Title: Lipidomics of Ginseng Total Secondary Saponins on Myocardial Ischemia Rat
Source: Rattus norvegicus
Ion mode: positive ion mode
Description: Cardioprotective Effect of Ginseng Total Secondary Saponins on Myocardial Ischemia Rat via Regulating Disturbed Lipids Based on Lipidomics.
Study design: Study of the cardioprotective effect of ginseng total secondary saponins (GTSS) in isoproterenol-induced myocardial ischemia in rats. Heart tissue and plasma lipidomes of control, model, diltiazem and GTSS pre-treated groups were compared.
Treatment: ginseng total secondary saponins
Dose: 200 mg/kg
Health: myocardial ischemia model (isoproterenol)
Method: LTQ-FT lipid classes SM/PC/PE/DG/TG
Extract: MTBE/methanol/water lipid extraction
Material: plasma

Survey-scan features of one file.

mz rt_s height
854.569 708 1.2e6
804.554 708 2.8e5
697.542 708 4.2e4
442.389 708 3.2e4
679.511 709 6.6e4
900.560 709 6.2e4
754.538 712 1.1e5
803.542 713 2.0e4
792.596 714 4.5e4
730.538 715 4.2e5
830.569 716 4.8e6
876.560 716 1.3e6
780.553 716 7.3e5
689.559 716 2.6e5
428.410 716 1.6e5
856.585 716 1.6e5
792.553 716 1.5e5
415.284 716 1.3e5
696.538 716 1.1e5
531.408 716 9.5e4
810.624 716 3.9e4
852.559 718 3.5e5
793.599 718 2.5e4
756.554 719 8.7e5
702.213 719 1.1e5
828.551 719 6.8e4
809.579 720 1.8e5
403.284 720 1.5e5
902.576 720 1.3e5
806.621 720 5.4e4
806.598 720 3.1e4
782.568 723 3.5e6
768.554 723 2.4e5
403.284 726 2.4e5
744.553 726 1.9e5
806.568 727 8.9e6
807.610 727 5.3e4
703.574 728 6.3e6
725.556 729 8.4e4
832.585 730 7.9e5
790.574 730 1.1e5
928.591 730 1.1e5
729.591 731 3.4e5
858.602 731 9.1e4
696.538 731 5.2e4
732.554 733 3.2e5
782.568 734 1.4e7
904.592 734 8.4e5
808.551 734 3.2e4
808.585 736 1.1e6
758.616 737 7.3e4
758.513 738 8.0e4
758.501 738 7.6e4
758.626 738 6.3e4
758.568 740 1.1e7
809.588 741 5.1e5
784.584 742 3.3e6
766.574 745 1.3e6
796.585 745 6.2e5
746.569 745 1.6e5
906.608 745 1.3e5
768.590 747 1.1e6
834.540 747 5.4e4
834.695 747 4.8e4
792.590 748 2.6e5
417.300 748 2.1e5
834.600 748 7.9e6
772.585 748 8.2e5
794.606 749 7.6e5
742.574 749 3.4e5
856.583 749 8.8e4
744.590 750 2.3e5
682.540 750 8.3e4
734.569 751 2.5e6
731.606 751 1.2e6
836.617 752 6.2e5
810.599 755 1.5e7
760.585 755 3.3e6
405.300 756 4.1e5
786.599 758 9.6e6
787.643 761 5.3e4
836.616 762 4.5e5
812.616 764 3.3e6
718.574 764 2.3e5
808.582 764 7.4e4
824.616 765 3.5e5
720.590 765 2.7e5
794.605 765 2.3e5
774.600 765 2.3e5
744.589 765 1.5e5
536.165 766 6.9e5
746.605 766 6.3e5
838.632 767 8.4e5
800.616 767 5.3e5
796.621 767 3.9e5
636.555 768 8.2e4
772.621 769 1.4e5
752.558 770 2.3e5
778.573 770 6.9e4
762.600 772 2.3e6
788.615 774 3.8e6
759.637 774 3.2e5
850.251 774 1.4e5
788.649 775 3.6e4
811.668 776 2.7e6
814.631 776 6.8e5
785.653 777 6.8e5
833.650 777 7.2e4
825.656 779 6.1e4
759.573 779 3.0e4
636.556 780 1.0e5
776.616 781 8.2e4
866.663 782 8.1e4
804.589 782 7.0e4
782.569 782 4.2e4
680.514 782 3.3e4
802.632 782 9.4e4
536.165 782 2.9e4
638.571 783 2.1e5
780.589 783 8.9e4
773.653 784 1.3e5
824.653 784 8.8e4
748.621 784 6.0e4
772.622 784 3.2e4
680.479 788 2.8e6
799.668 788 7.6e5
663.453 788 4.1e5
731.491 789 4.5e5
764.574 789 1.4e5
708.511 789 1.0e5
790.632 791 6.2e5
610.184 791 1.3e6
816.648 791 2.1e5
782.607 792 5.9e4
836.670 793 1.1e5
813.593 793 4.7e4
814.765 794 3.7e4
813.683 795 1.0e7
406.842 795 2.8e5
814.738 795 4.1e4
787.669 796 2.7e6
835.666 796 2.2e5
842.664 796 1.5e5
839.699 797 8.2e4
837.671 797 3.4e4
924.270 798 3.3e5
809.651 798 5.7e4
810.681 800 5.8e4
646.613 800 4.8e4
811.604 801 4.3e4
815.703 802 1.1e5
809.622 803 1.7e5
758.569 803 5.8e4
827.700 804 4.0e5
852.684 804 5.6e4
801.683 806 4.9e6
823.666 806 2.2e5
400.842 806 1.3e5
403.233 806 3.2e4
810.625 808 7.6e4
864.266 809 3.2e4
620.561 809 9.8e4
798.681 809 6.1e4
894.694 810 1.2e5
792.596 810 8.9e4
701.493 810 5.8e4
814.578 810 4.3e4
844.679 812 3.4e4
647.459 815 1.4e5
870.694 815 1.1e5
815.698 816 1.1e7
684.203 816 9.3e5
407.850 816 3.2e5
841.715 816 3.1e5
837.682 816 2.9e5
816.750 817 5.5e4
648.629 818 2.2e5
622.613 818 8.4e4
680.480 819 2.4e4
812.697 820 1.5e5
998.290 821 2.0e5
815.650 821 2.8e4
811.602 821 2.5e4
680.515 822 6.2e4
707.616 824 4.0e4
704.596 824 3.1e4
851.698 825 8.3e4
817.720 825 3.3e4
414.858 825 3.2e4
922.705 825 2.4e4
829.715 826 1.1e6
696.538 827 2.3e5
622.577 827 2.0e5
668.655 827 9.1e4
811.627 827 2.8e4
814.577 828 7.7e4
679.511 828 1.3e5
793.599 828 3.7e4
658.611 828 2.4e4
636.629 829 2.9e5
846.694 830 2.6e4
662.645 830 2.4e4
403.233 831 5.1e4
990.754 831 4.3e4
706.613 832 9.4e4
940.739 833 1.4e5
420.259 833 3.9e4
872.711 833 2.7e4
442.389 833 1.8e4
959.755 834 3.9e4
1016.771 835 6.6e4
848.272 837 4.3e4
966.755 838 5.2e5
971.711 838 2.6e4
843.731 839 1.4e5
672.626 839 1.2e5
650.644 840 1.2e6
812.655 840 3.7e5
632.634 840 6.4e4
676.660 840 4.0e4
992.722 841 1.8e4
992.770 844 6.8e5
916.740 844 8.6e4
993.726 845 2.4e4
758.221 846 5.6e5
809.232 846 2.2e5
934.749 846 6.5e4
1072.309 847 8.3e4
942.754 849 9.1e5
963.685 849 2.7e4
890.723 849 2.1e4
664.660 850 2.1e5
682.613 850 3.3e4
1018.781 852 2.0e4
973.726 854 1.0e5
793.599 854 2.9e4
989.700 855 5.7e4
484.385 855 3.0e4
910.751 855 3.0e4
782.568 855 2.6e4
968.770 856 1.7e6
1019.782 856 4.9e4
403.233 857 4.5e4
969.743 857 3.4e4
990.704 857 3.9e4
533.527 858 6.8e4
892.739 861 8.2e4
965.903 861 5.4e4
994.786 863 5.1e5
918.755 863 3.9e5
1020.804 863 2.7e4
964.900 864 9.9e4
420.259 866 3.6e4
944.770 867 1.9e6
949.725 867 8.8e4
965.701 867 5.3e4
472.385 869 3.5e4
937.771 869 2.7e4
403.233 870 8.8e4
420.259 870 7.1e4
996.803 871 1.7e5
869.743 871 5.7e4
714.618 873 1.6e5
868.739 875 7.8e4
442.389 875 3.8e4
970.786 876 9.9e5
975.741 876 5.1e4
1146.328 877 1.1e5
886.749 877 6.5e4
912.766 878 5.0e4
971.743 878 3.3e4
894.754 879 7.5e5
832.241 881 5.4e5
883.252 881 5.3e5
941.699 885 5.3e4
793.597 885 4.0e4
920.770 885 3.8e6
972.802 885 1.8e5
925.726 885 1.0e5
697.541 885 8.6e4
460.385 885 7.2e4
946.785 886 8.4e5
921.699 887 3.0e4
844.739 888 1.1e5
870.754 889 3.6e5
896.770 890 3.8e5
697.541 893 6.0e4
690.617 895 4.5e5
701.493 895 2.8e5
680.515 896 5.2e4
972.802 902 1.2e5
896.770 902 2.7e6
947.781 903 1.3e5
973.801 904 7.8e4
420.259 904 7.5e4
922.718 904 3.3e4
403.233 905 7.8e4
922.785 909 2.0e6
948.801 911 3.9e5
974.818 911 1.2e5
872.770 913 3.1e6
846.754 913 3.5e5
436.385 913 6.5e4
666.618 918 1.3e5
403.233 922 9.0e4
718.649 922 5.8e4
906.259 923 6.7e5
420.259 923 7.2e4
957.270 924 2.8e5
936.801 925 5.6e4
860.770 926 9.6e4
834.755 926 5.3e4
886.786 928 9.9e4
898.786 929 1.9e6
924.801 929 1.3e6
951.821 929 1.7e5
949.797 929 7.7e4
792.596 929 5.9e4
919.715 929 3.7e4
903.741 930 6.2e4
975.811 930 5.3e4
449.393 930 4.0e4
929.756 932 5.6e4
927.810 933 6.0e4
810.600 935 2.2e4
403.233 939 6.5e4
950.818 940 3.0e5
679.511 940 1.3e5
879.741 940 1.1e5
702.497 940 1.1e5
976.833 940 7.7e4
849.773 941 5.7e5
810.626 941 6.2e4
874.850 941 5.4e4
874.724 941 5.2e4
925.795 942 2.2e5
900.761 943 4.0e4
874.785 944 5.4e6
848.770 944 1.0e6
437.393 944 1.3e5
850.777 945 2.2e5
875.731 945 3.7e4
900.801 946 1.0e6
814.577 946 1.3e5
815.582 950 7.8e4
792.596 955 5.9e4
952.833 956 1.3e5
403.233 956 8.2e4
420.259 956 7.5e4
888.801 957 1.4e5
862.786 957 1.3e5
810.754 957 5.2e4
836.771 959 5.2e4
798.588 959 3.6e4
954.840 959 2.3e4
926.817 960 5.0e5
900.762 964 1.4e4
934.858 968 7.8e4
935.863 971 3.2e4
902.778 973 2.9e4
1035.285 974 6.1e4
907.770 974 3.6e4
981.279 975 2.3e5
980.278 975 2.2e5
1031.290 975 1.9e5
850.785 976 6.8e5
928.832 976 1.4e5
824.770 976 9.7e4
897.731 976 7.2e4
876.801 977 2.9e6
902.817 977 7.9e5
438.400 977 5.9e4
881.757 978 1.1e5
927.811 979 8.3e4
697.541 979 6.3e4
680.514 979 4.5e4
876.844 979 2.9e4
403.233 980 7.8e4
420.259 980 5.2e4
815.581 981 5.1e4
798.587 985 3.1e4
917.836 991 3.0e4
922.859 991 2.7e4
459.322 991 1.6e4
864.802 992 6.4e4
936.874 993 1.3e5
954.849 993 5.2e4
955.852 993 5.2e4
838.786 993 4.2e4
874.786 993 2.7e4
890.817 994 1.1e5
916.833 994 3.5e4
872.770 994 2.1e4
839.790 995 2.8e4
875.790 995 2.3e4
811.604 1000 2.2e4
1079.948 1005 2.2e4
912.874 1005 2.8e4
442.389 1005 1.6e4
957.868 1007 4.9e4
